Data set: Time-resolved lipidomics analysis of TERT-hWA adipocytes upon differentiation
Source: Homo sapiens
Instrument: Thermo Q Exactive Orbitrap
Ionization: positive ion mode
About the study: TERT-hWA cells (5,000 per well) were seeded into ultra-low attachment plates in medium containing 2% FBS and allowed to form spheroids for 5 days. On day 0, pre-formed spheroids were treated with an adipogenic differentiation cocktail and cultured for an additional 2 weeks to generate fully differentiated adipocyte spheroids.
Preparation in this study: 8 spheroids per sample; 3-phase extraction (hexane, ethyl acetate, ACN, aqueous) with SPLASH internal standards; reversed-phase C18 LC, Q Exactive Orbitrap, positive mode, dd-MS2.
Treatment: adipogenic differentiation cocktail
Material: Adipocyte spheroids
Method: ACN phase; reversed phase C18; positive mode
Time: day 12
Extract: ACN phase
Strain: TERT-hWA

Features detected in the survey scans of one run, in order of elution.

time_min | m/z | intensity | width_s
28.91 | 256.1758 | 9.8e4 | 1014
28.91 | 380.2284 | 6.7e4 | 278
28.91 | 322.8686 | 6.3e4 | 29
28.91 | 274.1714 | 6.3e4 | 45
28.91 | 263.1632 | 5.2e4 | 16
28.91 | 334.3319 | 4.4e4 | 29
28.96 | 287.9618 | 1.1e5 | 375
28.96 | 352.2339 | 6.9e4 | 270
28.96 | 364.1754 | 6.0e4 | 45
29.00 | 293.1962 | 9.7e4 | 760
29.00 | 316.2121 | 6.4e4 | 230
29.00 | 304.2124 | 6.4e4 | 248
29.04 | 344.2067 | 6.0e4 | 34
29.04 | 286.1653 | 5.9e4 | 203
29.04 | 332.8401 | 5.6e4 | 37
29.04 | 322.2957 | 5.5e4 | 61
29.04 | 291.1568 | 5.4e4 | 95
29.09 | 251.1264 | 1.3e5 | 757
29.09 | 524.3963 | 7.3e4 | 37
29.09 | 626.2124 | 7.2e4 | 124
29.09 | 307.3041 | 4.7e4 | 29
29.13 | 380.2799 | 1.5e5 | 558
29.13 | 538.1642 | 7.0e4 | 135
29.13 | 493.4450 | 5.8e4 | 16
29.13 | 346.0320 | 5.2e4 | 50
29.18 | 646.4600 | 6.2e4 | 77
29.18 | 360.2377 | 5.7e4 | 18
29.18 | 476.4187 | 5.5e4 | 32
29.18 | 252.2173 | 5.2e4 | 29
29.22 | 411.1728 | 1.3e5 | 577
29.22 | 386.9190 | 5.8e4 | 58
29.22 | 442.2149 | 5.0e4 | 34
29.26 | 272.2587 | 5.7e4 | 40
29.26 | 292.1758 | 5.1e4 | 42
29.31 | 257.1749 | 6.9e4 | 251
29.31 | 334.8372 | 6.2e4 | 50
29.31 | 536.8034 | 5.9e4 | 37
29.31 | 289.1775 | 5.2e4 | 37
29.31 | 299.1849 | 5.1e4 | 24
29.35 | 420.2600 | 7.1e4 | 513
29.35 | 290.1961 | 7.1e4 | 556
29.35 | 601.4722 | 6.1e4 | 18
29.35 | 355.1733 | 6.0e4 | 40
29.35 | 344.0351 | 5.4e4 | 63
29.35 | 329.2109 | 4.9e4 | 26
29.40 | 628.1938 | 6.3e4 | 248
29.40 | 585.4772 | 6.1e4 | 45
29.40 | 378.3214 | 5.2e4 | 18
29.40 | 263.1251 | 5.0e4 | 32
29.44 | 301.9007 | 1.1e5 | 805
29.44 | 468.8726 | 6.3e4 | 37
29.44 | 524.3961 | 5.3e4 | 55
29.44 | 284.2223 | 4.7e4 | 21
29.48 | 323.1823 | 4.8e4 | 16
29.53 | 290.9526 | 5.8e4 | 119
29.53 | 268.1993 | 5.6e4 | 29
29.53 | 325.2925 | 5.5e4 | 32
29.53 | 339.2887 | 4.8e4 | 21
29.53 | 330.1914 | 4.7e4 | 24
29.57 | 476.4190 | 5.8e4 | 34
29.57 | 339.1782 | 5.4e4 | 34
29.57 | 305.1721 | 5.4e4 | 16
29.57 | 659.5141 | 4.8e4 | 13
29.57 | 385.2924 | 4.7e4 | 26
29.57 | 286.2745 | 4.5e4 | 29
29.62 | 374.2176 | 5.5e4 | 26
29.66 | 441.2107 | 7.7e4 | 106
29.70 | 330.1701 | 8.8e4 | 736
29.70 | 456.8474 | 7.6e4 | 280
29.70 | 277.1780 | 6.7e4 | 998
29.70 | 498.4007 | 6.2e4 | 85
29.70 | 369.2978 | 5.4e4 | 13
29.70 | 257.2115 | 5.0e4 | 29
29.70 | 719.8543 | 4.8e4 | 16
29.75 | 412.8537 | 1.7e5 | 1180
29.75 | 295.1900 | 6.8e4 | 516
29.79 | 324.2749 | 1.4e5 | 901
29.79 | 297.1689 | 9.1e4 | 723
29.79 | 372.0663 | 6.8e4 | 161
29.79 | 439.8724 | 5.5e4 | 29
29.79 | 556.9441 | 4.8e4 | 13
29.84 | 295.1156 | 1.3e5 | 556
29.84 | 427.8471 | 7.8e4 | 749
29.84 | 291.8716 | 5.1e4 | 24
29.88 | 268.1757 | 8.3e4 | 850
29.88 | 371.1015 | 6.4e4 | 182
29.88 | 536.8035 | 5.6e4 | 50
29.97 | 310.2005 | 6.6e4 | 85
29.97 | 256.1549 | 5.3e4 | 42
29.97 | 307.2254 | 5.2e4 | 24
30.01 | 252.9975 | 1.8e5 | 627
30.01 | 261.2428 | 1.3e5 | 661
30.01 | 353.1940 | 6.1e4 | 130
30.01 | 367.2102 | 6.0e4 | 21
30.06 | 253.1419 | 1.2e5 | 939
30.06 | 497.3981 | 7.5e4 | 304
30.06 | 305.1721 | 6.5e4 | 61
30.06 | 284.3315 | 5.5e4 | 32
30.06 | 410.9403 | 5.0e4 | 16
30.10 | 341.1575 | 1.6e5 | 754
30.10 | 389.1125 | 6.6e4 | 63
30.10 | 327.3819 | 6.0e4 | 77
30.14 | 288.2254 | 8.9e4 | 444
30.19 | 338.2691 | 1.3e5 | 518
30.19 | 513.4198 | 1.0e5 | 760
30.19 | 290.9526 | 6.6e4 | 29
30.19 | 311.2948 | 6.0e4 | 34
30.19 | 604.7907 | 5.2e4 | 45
30.23 | 658.5110 | 1.4e5 | 1032
30.23 | 298.2459 | 7.6e4 | 614
30.23 | 538.8006 | 6.1e4 | 55
30.28 | 253.1050 | 7.4e4 | 640
30.28 | 306.2427 | 6.9e4 | 42
30.28 | 585.4767 | 5.7e4 | 32
30.32 | 307.1895 | 4.9e4 | 29
30.37 | 400.2975 | 8.6e4 | 452
30.37 | 493.8946 | 6.4e4 | 40
30.37 | 462.1470 | 6.2e4 | 32
30.37 | 272.2588 | 6.0e4 | 53
30.37 | 267.2687 | 5.3e4 | 82
30.41 | 571.4618 | 1.1e5 | 770
30.41 | 646.4601 | 6.1e4 | 26
30.41 | 279.1944 | 5.3e4 | 34
30.41 | 322.2956 | 5.3e4 | 55
30.45 | 429.2616 | 1.3e5 | 1054
30.50 | 495.8345 | 6.9e4 | 207
30.54 | 313.1623 | 1.6e5 | 920
30.59 | 283.1523 | 1.4e5 | 819
30.59 | 306.9435 | 1.2e5 | 420
30.59 | 288.1808 | 1.2e5 | 1164
30.59 | 297.2054 | 5.5e4 | 19
30.59 | 328.2485 | 5.5e4 | 29
30.63 | 276.1447 | 7.1e4 | 407
30.63 | 588.5531 | 5.6e4 | 119
30.63 | 279.1433 | 4.7e4 | 21
30.67 | 307.3043 | 5.7e4 | 19
30.67 | 568.3251 | 5.5e4 | 35
30.72 | 367.1732 | 9.7e4 | 723
30.72 | 311.1844 | 9.0e4 | 707
30.72 | 378.3215 | 5.8e4 | 56
30.72 | 752.7912 | 5.5e4 | 43
30.76 | 402.3581 | 5.6e4 | 124
30.81 | 554.1767 | 1.2e5 | 941
30.81 | 262.1653 | 1.2e5 | 963
30.81 | 442.3019 | 1.0e5 | 976
30.81 | 336.2383 | 5.4e4 | 37
30.81 | 405.2640 | 5.3e4 | 51
30.85 | 297.1313 | 1.2e5 | 635
30.85 | 283.2260 | 8.3e4 | 1022
30.85 | 399.2003 | 7.3e4 | 773
30.89 | 267.1580 | 1.3e5 | 853
30.89 | 498.4005 | 6.1e4 | 103
30.89 | 281.2108 | 5.7e4 | 45
30.89 | 268.1991 | 5.2e4 | 50
30.89 | 323.1825 | 5.1e4 | 13
30.94 | 400.8280 | 8.5e4 | 717
30.94 | 357.2038 | 7.0e4 | 61
30.99 | 339.1418 | 1.3e5 | 709
30.99 | 353.1575 | 8.1e4 | 699
30.99 | 463.1315 | 6.9e4 | 58
30.99 | 300.1810 | 5.6e4 | 32
30.99 | 369.2977 | 5.5e4 | 14
31.03 | 391.1076 | 1.3e5 | 947
31.03 | 285.9649 | 1.1e5 | 426
31.03 | 392.2288 | 6.9e4 | 346
31.03 | 326.2543 | 6.1e4 | 19
31.03 | 257.2114 | 6.1e4 | 45
31.03 | 416.3742 | 6.1e4 | 45
31.03 | 563.8221 | 5.8e4 | 101
31.03 | 272.2588 | 5.6e4 | 32
31.03 | 258.2069 | 5.2e4 | 24
31.07 | 384.2081 | 1.6e5 | 1075
31.07 | 455.3140 | 7.6e4 | 307
31.07 | 387.1361 | 6.4e4 | 127
31.07 | 462.1470 | 5.8e4 | 32
31.07 | 363.3109 | 5.6e4 | 27
31.12 | 308.9405 | 1.2e5 | 410
31.12 | 270.2795 | 1.2e5 | 781
31.12 | 313.2739 | 1.1e5 | 842
31.12 | 353.2302 | 6.7e4 | 35
31.12 | 371.8850 | 5.6e4 | 77
31.12 | 371.1015 | 5.3e4 | 53
31.12 | 365.1937 | 5.2e4 | 32
31.12 | 334.2953 | 4.6e4 | 13
31.16 | 284.9935 | 1.3e5 | 392
31.16 | 331.2235 | 1.0e5 | 1070
31.16 | 646.4601 | 6.2e4 | 32
31.16 | 738.8260 | 6.0e4 | 77
31.16 | 300.1138 | 6.0e4 | 66
31.16 | 391.3110 | 4.9e4 | 13
31.21 | 538.1459 | 6.8e4 | 188
31.21 | 339.1783 | 6.3e4 | 98
31.25 | 317.1361 | 8.6e4 | 880
31.25 | 319.2845 | 5.8e4 | 140
31.25 | 304.2125 | 5.5e4 | 11
31.30 | 281.1364 | 9.8e4 | 747
31.30 | 265.1050 | 8.5e4 | 204
31.30 | 420.2600 | 6.8e4 | 127
31.30 | 555.1773 | 6.2e4 | 101
31.30 | 787.8427 | 5.4e4 | 11
